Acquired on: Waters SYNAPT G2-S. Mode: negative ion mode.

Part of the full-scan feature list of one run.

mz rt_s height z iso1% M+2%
174.956 241 7.1e2 - - -
446.204 241 6.2e2 - - -
270.136 241 5.8e2 - - -
294.138 241 5.1e2 - - -
247.156 241 4.6e2 - - -
256.155 242 2.7e3 - - -
527.050 242 1.3e3 - - -
215.129 242 8.5e2 - - -
240.124 242 7.7e2 - - -
593.188 242 6.9e2 - - -
431.103 242 3.8e2 - - -
638.146 242 3.2e2 - - -
465.198 244 5.2e3 - - -
373.150 244 4.5e3 - - -
167.071 244 2.2e3 - - -
253.018 244 1.4e3 1 18 -
287.187 244 1.3e3 - - -
276.088 244 1.3e3 - - -
225.053 244 1.1e3 - - -
361.187 244 8.6e2 - - -
563.165 244 8.6e2 - - -
316.123 244 4.1e2 - - -
272.064 244 3.4e2 - - -
266.140 244 3.4e2 - - -
585.148 244 3.0e2 - - -
677.374 245 4.3e3 2 75 -
351.017 245 4.0e3 - - -
447.130 245 3.8e3 1 25 -
170.082 245 3.5e3 - - -
169.086 245 2.7e3 - - -
323.011 245 2.5e3 1 15 -
321.011 245 2.3e3 1 15 -
307.047 245 2.2e3 1 13 -
557.134 245 1.7e3 - - -
218.086 245 1.2e3 - - -
234.974 245 1.1e3 - - -
329.029 245 1.1e3 - - -
410.126 245 9.1e2 - - -
413.151 245 8.9e2 - - -
291.091 245 6.6e2 - - -
344.994 245 6.6e2 - - -
442.962 245 5.6e2 - - -
360.969 245 4.0e2 - - -
255.160 245 3.7e2 - - -
123.045 245 3.1e2 - - -
321.156 246 2.4e3 1 18 -
726.358 246 1.2e3 2 93 -
123.081 246 8.5e2 - - -
143.107 246 7.1e2 - - -
337.977 246 6.6e2 - - -
287.021 246 4.9e2 - - -
528.050 246 4.0e2 - - -
426.996 246 3.5e2 - - -
355.049 246 3.4e2 - - -
226.030 246 3.3e2 - - -
315.103 246 3.0e2 - - -
195.113 247 5.0e3 1 12 -
242.139 247 2.2e3 - - -
185.118 247 2.2e3 - - -
357.074 247 1.4e3 - - -
323.078 247 9.1e2 - - -
123.117 247 8.4e2 - - -
461.107 247 8.3e2 - - -
319.139 247 7.4e2 - - -
417.213 247 6.3e2 - - -
425.183 247 5.0e2 - - -
462.080 247 3.4e2 - - -
601.177 247 3.3e2 - - -
463.126 247 3.2e2 - - -
401.182 248 1.8e3 1 24 24
583.135 248 1.2e3 - - -
347.135 248 9.7e2 - - -
507.149 248 8.2e2 - - -
271.155 248 7.5e2 - - -
259.154 248 3.9e2 - - -
193.035 249 6.1e2 - - -
427.197 249 5.2e2 - - -
399.165 249 5.0e2 - - -
241.108 249 4.3e2 - - -
352.126 249 3.1e2 - - -
184.098 250 1.4e3 - - -
196.098 250 1.0e3 - - -
352.021 250 9.4e2 - - -
477.104 250 8.4e2 - - -
418.208 250 8.0e2 - - -
429.213 250 7.4e2 - - -
411.077 250 5.5e2 - - -
186.113 250 4.8e2 - - -
615.072 250 4.5e2 - - -
375.167 251 7.7e2 - - -
383.171 251 7.6e2 - - -
295.131 251 4.1e2 - - -
266.103 252 1.6e3 - - -
305.124 252 1.3e3 - - -
113.024 252 9.1e2 - - -
199.097 252 9.0e2 - - -
239.128 252 8.3e2 - - -
297.097 252 5.7e2 - - -
528.055 252 4.4e2 - - -
519.149 252 4.3e2 - - -
489.141 253 4.2e3 1 21 -
263.129 253 3.5e3 - - -
139.076 253 1.9e3 - - -
637.142 253 6.8e2 - - -
201.129 253 6.7e2 - - -
429.176 253 4.9e2 - - -
299.056 253 4.4e2 - - -
281.102 253 4.4e2 - - -
491.082 253 3.8e2 - - -
248.990 253 3.3e2 - - -
387.166 255 5.0e3 1 22 -
214.108 255 4.9e3 - - -
334.058 255 2.1e3 - - -
377.182 255 1.2e3 - - -
587.109 255 1.1e3 1 34 -
201.113 255 5.3e2 - - -
593.154 255 3.0e2 - - -
361.187 256 5.1e3 1 20 -
251.129 256 1.2e3 - - -
228.124 256 7.8e2 - - -
225.114 256 3.3e2 - - -
472.167 256 3.1e2 - - -
371.171 257 1.4e3 - - -
346.133 257 1.2e3 - - -
428.194 257 7.1e2 - - -
405.177 257 5.9e2 - - -
399.129 257 5.0e2 - - -
558.136 257 4.8e2 - - -
314.033 257 4.3e2 - - -
481.139 257 4.2e2 - - -
213.113 257 3.5e2 - - -
248.034 257 3.4e2 - - -
402.997 257 3.2e2 - - -
194.082 258 2.7e3 1 15 -
243.123 258 1.0e3 - - -
278.104 258 8.6e2 - - -
487.111 258 8.0e2 - - -
411.126 258 6.5e2 - - -
509.095 258 6.3e2 - - -
391.199 258 4.3e2 - - -
342.182 258 2.9e2 - - -
350.006 259 2.6e3 - - -
137.024 259 1.5e3 1 13 -
347.171 259 1.3e3 - - -
353.034 259 1.2e3 - - -
535.240 259 1.2e3 - - -
268.155 259 8.7e2 - - -
350.998 259 8.1e2 - - -
541.030 259 7.3e2 - - -
403.198 259 5.9e2 - - -
514.078 259 4.1e2 - - -
399.132 259 3.3e2 - - -
171.102 260 4.6e3 - - -
361.151 260 3.5e3 1 18 -
771.381 260 2.8e3 1 37 -
359.172 260 1.3e3 - - -
153.092 260 9.9e2 - - -
373.150 260 7.5e2 - - -
127.112 260 4.7e2 - - -
289.129 260 4.6e2 - - -
515.148 260 4.1e2 - - -
886.419 260 4.1e2 2 77 -
315.181 260 4.1e2 - - -
567.107 260 4.0e2 - - -
196.885 260 3.9e2 - - -
527.121 260 3.9e2 - - -
485.112 260 3.5e2 - - -
433.114 261 3.6e3 1 24 -
254.140 261 2.8e3 1 19 -
483.156 261 2.2e3 1 23 -
453.175 261 2.1e3 - - -
498.080 261 1.1e3 1 36 -
431.193 261 7.5e2 - - -
521.111 261 6.7e2 - - -
215.129 261 6.7e2 - - -
553.067 261 6.1e2 - - -
625.085 261 5.1e2 - - -
498.085 262 8.8e2 - - -
387.166 262 8.7e2 - - -
273.078 262 4.3e2 - - -
619.075 262 3.7e2 - - -
443.192 262 3.2e2 - - -
270.135 263 4.7e3 1 14 -
277.129 263 1.4e3 - - -
465.069 263 1.3e3 - - -
347.134 263 1.1e3 - - -
273.075 263 9.6e2 - - -
522.202 263 9.0e2 1 35 -
169.086 263 5.9e2 - - -
401.038 263 5.6e2 - - -
273.007 263 3.3e2 - - -
385.150 264 2.4e3 1 20 -
284.150 264 1.7e3 - - -
199.097 264 1.3e3 - - -
351.003 264 1.1e3 - - -
309.063 264 1.0e3 - - -
155.107 264 7.8e2 - - -
321.044 264 7.3e2 - - -
292.116 264 4.8e2 - - -
514.072 264 4.1e2 - - -
515.074 264 3.3e2 - - -
497.077 266 3.6e3 - - -
321.156 266 2.7e3 1 19 -
459.094 266 1.5e3 1 27 -
485.167 266 1.2e3 - - -
245.139 266 1.0e3 - - -
271.191 266 6.0e2 - - -
186.113 266 4.8e2 - - -
280.120 266 4.1e2 - - -
277.165 266 3.8e2 - - -
227.129 266 3.0e2 - - -
373.187 267 9.6e2 - - -
306.138 267 6.0e2 - - -
409.208 267 4.8e2 - - -
223.061 267 3.9e2 - - -
633.295 268 9.8e2 2 51 -
449.109 268 8.8e2 - - -
245.140 268 8.6e2 - - -
547.077 268 6.4e2 - - -
232.875 268 6.1e2 - - -
265.145 268 5.7e2 - - -
529.137 268 5.4e2 - - -
223.098 268 5.0e2 - - -
116.928 268 4.6e2 - - -
256.156 268 3.8e2 - - -
155.024 268 3.8e2 - - -
186.930 268 3.5e2 - - -
262.986 268 3.0e2 - - -
435.224 269 2.7e3 1 23 -
254.103 269 1.5e3 - - -
656.299 269 1.2e3 2 92 -
533.191 269 5.2e2 - - -
261.113 269 4.2e2 - - -
323.078 269 3.7e2 - - -
203.129 270 3.3e3 1 14 -
285.171 270 1.4e3 1 20 -
185.118 270 1.3e3 - - -
230.140 270 1.2e3 - - -
380.175 270 1.2e3 1 26 -
425.146 270 1.0e3 - - -
194.045 270 7.3e2 - - -
283.119 270 5.8e2 - - -
433.208 270 5.7e2 - - -
150.055 270 3.6e2 - - -
417.115 270 3.1e2 - - -
135.008 271 1.8e3 - - -
399.085 271 6.9e2 - - -
241.144 271 6.3e2 - - -
231.123 271 5.7e2 - - -
299.186 271 4.0e2 - - -
224.093 271 3.6e2 - - -
273.171 272 1.4e3 - - -
237.125 272 7.2e2 - - -
379.013 272 6.8e2 - - -
231.125 272 5.6e2 - - -
175.026 272 3.1e2 - - -
260.990 273 2.0e3 1 14 -
243.124 273 1.8e3 1 18 -
398.113 273 7.7e2 - - -
508.054 273 7.6e2 - - -
373.151 273 7.0e2 1 32 -
514.078 273 5.1e2 - - -
519.059 273 4.4e2 - - -
336.143 274 2.8e3 - - -
387.167 274 2.5e3 1 23 -
198.114 274 2.2e3 1 12 -
404.079 274 1.6e3 - - -
368.080 274 1.6e3 - - -
473.074 274 1.2e3 1 20 -
679.249 274 1.2e3 - - -
155.107 274 1.1e3 - - -
273.985 274 1.1e3 - - -
502.037 274 1.1e3 - - -
433.114 274 7.6e2 - - -
567.080 274 7.3e2 - - -
378.157 274 6.4e2 - - -
427.198 274 6.1e2 1 29 -
419.035 274 5.7e2 - - -
410.087 274 5.1e2 - - -
358.133 274 3.2e2 - - -
204.030 274 3.0e2 - - -
216.909 275 3.3e3 - - -
477.259 275 2.1e3 - - -
403.161 275 1.4e3 - - -
297.040 275 6.1e2 - - -
373.187 275 5.9e2 - - -
509.227 275 4.8e2 - - -
449.197 275 3.2e2 - - -
505.100 277 2.9e3 - - -
383.172 277 2.7e3 - - -
535.240 277 1.7e3 - - -
329.067 277 1.1e3 - - -
431.194 277 1.0e3 1 28 -
171.103 277 8.7e2 - - -
319.140 277 7.1e2 - - -
508.224 277 7.0e2 - - -
267.124 277 6.8e2 - - -
238.891 277 5.9e2 - - -
136.011 277 3.4e2 - - -
142.124 278 3.1e3 - - -
435.224 278 2.6e3 - - -
254.101 278 1.6e3 - - -
316.071 278 1.1e3 - - -
419.996 278 1.0e3 - - -
194.927 278 7.8e2 - - -
336.993 278 6.5e2 - - -
322.035 278 4.8e2 - - -
625.051 278 3.6e2 - - -
109.029 279 3.0e3 - - -
395.165 279 2.2e3 - - -
254.140 280 4.0e3 1 14 -
465.198 280 9.4e2 - - -
441.180 280 4.6e2 - - -
359.171 280 4.5e2 - - -
289.166 280 3.6e2 - - -
411.203 280 2.9e2 - - -
543.041 280 2.9e2 - - -
433.208 281 2.4e3 1 22 -
285.171 281 2.0e3 - - -
531.176 281 4.5e2 - - -
204.981 281 3.8e2 - - -
358.840 281 3.2e2 - - -
419.099 282 1.6e3 1 18 -
514.075 282 7.0e2 1 52 -
286.170 282 4.1e2 - - -
263.129 283 4.5e3 1 17 -
219.140 283 1.5e3 - - -
330.842 283 1.1e3 - - -
383.080 283 1.0e3 - - -
181.087 283 4.8e2 - - -
260.874 283 4.4e2 - - -
165.091 283 4.2e2 - - -
116.928 283 4.2e2 - - -
450.792 283 3.3e2 - - -
387.110 283 3.0e2 - - -
563.178 284 2.1e3 1 23 -
514.235 284 1.6e3 1 27 -
381.063 284 1.1e3 - - -
612.202 284 7.5e2 1 28 -
247.059 284 7.3e2 - - -
217.124 284 7.3e2 - - -
238.109 284 5.8e2 - - -
137.097 284 5.5e2 - - -
515.090 284 4.0e2 - - -
199.112 284 3.8e2 - - -
361.151 285 4.5e3 1 17 -
387.203 285 2.4e3 - - -
243.103 285 1.7e3 - - -
199.098 285 1.2e3 - - -
389.146 285 1.0e3 1 27 -
184.098 285 9.8e2 - - -
282.136 285 7.8e2 - - -
201.113 285 5.7e2 - - -
236.093 285 5.4e2 - - -
383.172 286 1.4e3 1 17 -
363.166 286 1.3e3 - - -
475.089 286 9.6e2 - - -
248.900 286 4.8e2 - - -
279.135 286 3.7e2 - - -
245.139 286 3.2e2 - - -
375.165 286 3.0e2 - - -
198.113 288 1.9e3 - - -
265.145 288 1.2e3 - - -
695.178 288 5.9e2 - - -
385.187 289 2.1e3 1 30 -
361.186 289 1.5e3 1 26 -
447.130 289 9.7e2 - - -
405.176 289 9.1e2 - - -
232.875 289 7.8e2 - - -
336.859 289 7.0e2 - - -
347.171 290 2.7e3 1 14 -
343.086 290 5.3e2 - - -
253.145 290 4.5e2 - - -
360.159 290 4.0e2 - - -
193.035 290 3.6e2 - - -
337.123 290 3.6e2 - - -
406.185 290 3.4e2 - - -
637.144 290 3.3e2 - - -
316.124 290 3.0e2 - - -
377.198 291 2.0e3 1 24 -
254.856 291 7.4e2 - - -
152.917 291 5.4e2 - - -
338.043 291 5.1e2 - - -
218.907 291 4.7e2 - - -
515.075 291 4.0e2 - - -
519.145 291 3.7e2 - - -
283.986 291 3.6e2 - - -
645.347 291 3.3e2 - - -
255.066 292 3.2e3 1 17 -
488.160 292 2.7e3 - - -
186.113 292 2.6e3 - - -
586.131 292 9.2e2 - - -
359.117 292 7.8e2 - - -
306.063 292 5.9e2 - - -
208.053 292 3.3e2 - - -
262.112 293 1.7e3 1 17 -
321.155 293 8.5e2 - - -
284.150 293 7.0e2 - - -
347.208 293 5.6e2 - - -
411.171 293 3.8e2 - - -
